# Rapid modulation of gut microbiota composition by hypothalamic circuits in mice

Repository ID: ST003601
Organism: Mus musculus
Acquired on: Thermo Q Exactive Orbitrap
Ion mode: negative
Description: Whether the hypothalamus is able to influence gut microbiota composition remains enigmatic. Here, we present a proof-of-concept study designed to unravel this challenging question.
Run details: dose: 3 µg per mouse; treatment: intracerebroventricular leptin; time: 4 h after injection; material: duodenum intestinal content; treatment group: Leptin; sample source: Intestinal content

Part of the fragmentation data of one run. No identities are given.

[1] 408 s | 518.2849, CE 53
#1 50.9710;3
#2 79.9579;24
#3 81.9537;79
#4 81.9617;10
#5 82.9615;10
#6 83.9528;5
#7 83.9580;9
#8 91.9907;7
#9 108.9781;9
#10 157.1619;4
#11 460.2363;5
#12 518.2891;100

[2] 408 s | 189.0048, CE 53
#1 51.6525;15
#2 52.7460;14
#3 53.9740;14
#4 59.0137;30
#5 91.9891;100
#6 126.2808;16

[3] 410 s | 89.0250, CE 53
#1 51.0554;2
#2 56.0141;3
#3 72.0832;3
#4 89.0251;100

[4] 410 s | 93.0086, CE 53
#1 59.0390;62
#2 82.0474;74
#3 93.0105;100

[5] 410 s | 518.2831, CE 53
#1 79.9577;19
#2 80.9654;3
#3 81.9536;76
#4 81.9620;10
#5 82.9614;11
#6 83.9530;4
#7 83.9576;5
#8 91.9916;21
#9 108.9781;7
#10 120.8755;3
#11 169.9464;3
#12 206.0098;3
#13 227.2849;3
#14 518.2888;100

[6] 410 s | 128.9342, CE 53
#1 50.3046;28
#2 65.1039;31
#3 72.1724;32
#4 84.9200;31
#5 84.9436;100
#6 110.6630;32

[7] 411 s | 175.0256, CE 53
#1 71.0142;20
#2 71.9036;20
#3 87.0095;29
#4 91.9905;100
#5 127.9716;25

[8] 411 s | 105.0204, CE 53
#1 51.9675;33
#2 59.0138;96
#3 68.9182;36
#4 72.9936;48
#5 91.9917;72
#6 105.0204;100

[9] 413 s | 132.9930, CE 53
#1 68.9959;100
#2 91.9925;22
#3 112.9863;15

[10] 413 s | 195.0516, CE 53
#1 53.3215;26
#2 80.9657;100
#3 85.2624;29
#4 91.2254;27
#5 91.9888;69
#6 91.9948;65

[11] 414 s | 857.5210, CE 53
#1 78.9594;100
#2 91.9911;4
#3 96.9707;8
#4 483.9708;3

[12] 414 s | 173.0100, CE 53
#1 86.7219;24
#2 91.9876;85
#3 91.9942;100
#4 96.5844;27
#5 103.0705;34
#6 111.7131;33
#7 150.3139;30

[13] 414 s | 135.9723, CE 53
#1 78.4845;49
#2 81.0544;50
#3 135.9727;100

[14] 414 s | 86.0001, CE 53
#1 50.8638;21
#2 79.2880;31
#3 86.0002;100

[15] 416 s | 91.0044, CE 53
#1 50.2180;93
#2 61.2265;100
#3 83.5489;94

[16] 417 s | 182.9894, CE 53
#1 68.9958;100
#2 112.9871;23

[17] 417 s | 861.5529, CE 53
#1 78.9595;100
#2 91.9894;9
#3 96.9706;6
#4 283.2641;5

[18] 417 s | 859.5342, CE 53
#1 78.9594;100
#2 91.9937;7
#3 96.9706;8
#4 279.2330;4
#5 281.2482;6
#6 859.5385;18

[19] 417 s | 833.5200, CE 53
#1 78.9595;100
#2 91.9903;10
#3 96.9706;7
#4 152.9972;4
#5 255.2332;9
#6 279.2338;7
#7 833.5204;20

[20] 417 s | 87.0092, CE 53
#1 72.7376;100
#2 83.1773;100
#3 84.6647;94

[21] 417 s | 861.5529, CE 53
#1 78.9594;100
#2 91.9887;17
#3 91.9950;7
#4 96.9705;5
#5 132.9279;3
#6 283.2652;7
#7 284.2682;5

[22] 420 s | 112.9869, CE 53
#1 68.9958;100
#2 91.9882;8
#3 91.9946;5
#4 112.9874;4

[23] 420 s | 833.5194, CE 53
#1 78.9594;100
#2 91.9904;11
#3 96.9707;7
#4 255.2336;6
#5 256.2372;3
#6 279.2347;3

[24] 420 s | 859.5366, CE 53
#1 78.9595;100
#2 91.9884;8
#3 91.9946;5
#4 96.9709;6
#5 279.2322;4
#6 281.2489;7
#7 590.8836;3
#8 780.3359;3
#9 859.5389;20

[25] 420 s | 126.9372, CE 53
#1 59.1692;17
#2 71.1063;23
#3 82.9466;100
#4 84.4631;18
#5 91.9880;50
#6 91.9939;58
#7 109.4161;24
#8 124.6550;28

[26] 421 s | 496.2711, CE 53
#1 91.9872;52
#2 91.9935;100
#3 92.8698;29
#4 255.7575;30

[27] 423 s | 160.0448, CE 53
#1 64.8962;21
#2 90.8382;17
#3 91.9888;100
#4 91.9950;32
#5 120.1779;20

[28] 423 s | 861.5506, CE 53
#1 78.9595;100
#2 91.9890;3
#3 96.9707;7
#4 279.2336;6
#5 283.2641;8
#6 861.5547;18

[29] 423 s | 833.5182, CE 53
#1 78.9594;100
#2 80.9638;3
#3 91.9902;11
#4 96.9705;6
#5 255.2327;6
#6 281.2481;4
#7 780.3694;3

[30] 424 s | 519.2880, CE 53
#1 79.9578;13
#2 81.9536;55
#3 81.9617;8
#4 83.9531;10
#5 83.9581;19
#6 84.9658;5
#7 91.9922;21
#8 138.8152;4
#9 246.7897;4
#10 264.7958;5
#11 306.9189;5
#12 318.2745;6
#13 388.1310;5
#14 419.8343;6
#15 442.3420;5
#16 519.2902;100

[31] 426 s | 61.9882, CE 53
#1 61.9883;100

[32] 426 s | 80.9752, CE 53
#1 54.4636;80
#2 54.5750;97
#3 54.6391;80
#4 64.0368;100
#5 64.4462;85
#6 66.3157;84
#7 68.0947;90
#8 69.3535;94

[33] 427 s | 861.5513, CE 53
#1 78.9594;100
#2 91.9911;4
#3 96.9708;7
#4 279.2328;5
#5 283.2643;3
#6 780.4423;5
#7 852.8862;4

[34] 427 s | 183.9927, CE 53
#1 68.9959;97
#2 69.9991;36
#3 91.9898;100
#4 100.0842;22
#5 118.1502;26
#6 129.0873;26

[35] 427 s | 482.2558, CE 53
#1 53.6975;12
#2 71.5842;11
#3 73.5675;12
#4 77.6608;13
#5 87.5962;12
#6 91.9915;100
#7 146.3044;14
#8 153.4156;13
#9 408.7415;14

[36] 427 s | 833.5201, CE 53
#1 63.0060;4
#2 78.9595;100
#3 91.9869;7
#4 91.9921;18
#5 255.2333;6
#6 256.2363;4
#7 266.9335;5
#8 350.3708;4
#9 372.2607;5
#10 474.5250;5
#11 540.4310;5
#12 558.4093;5
#13 561.7318;5
#14 695.5137;5

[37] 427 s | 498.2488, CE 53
#1 79.9578;100
#2 91.9903;88
#3 239.8555;22
#4 317.1008;23
#5 359.1374;23
#6 489.7102;21

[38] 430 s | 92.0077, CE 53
#1 62.0483;94
#2 63.1094;97
#3 68.6572;92
#4 81.9614;100

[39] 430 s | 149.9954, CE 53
#1 63.6808;17
#2 86.5107;19
#3 88.7365;18
#4 91.9912;100
#5 97.9770;18
#6 105.2778;18
#7 149.9960;23

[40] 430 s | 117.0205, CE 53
#1 62.0861;13
#2 73.0297;100
#3 91.9914;74
#4 117.0206;34
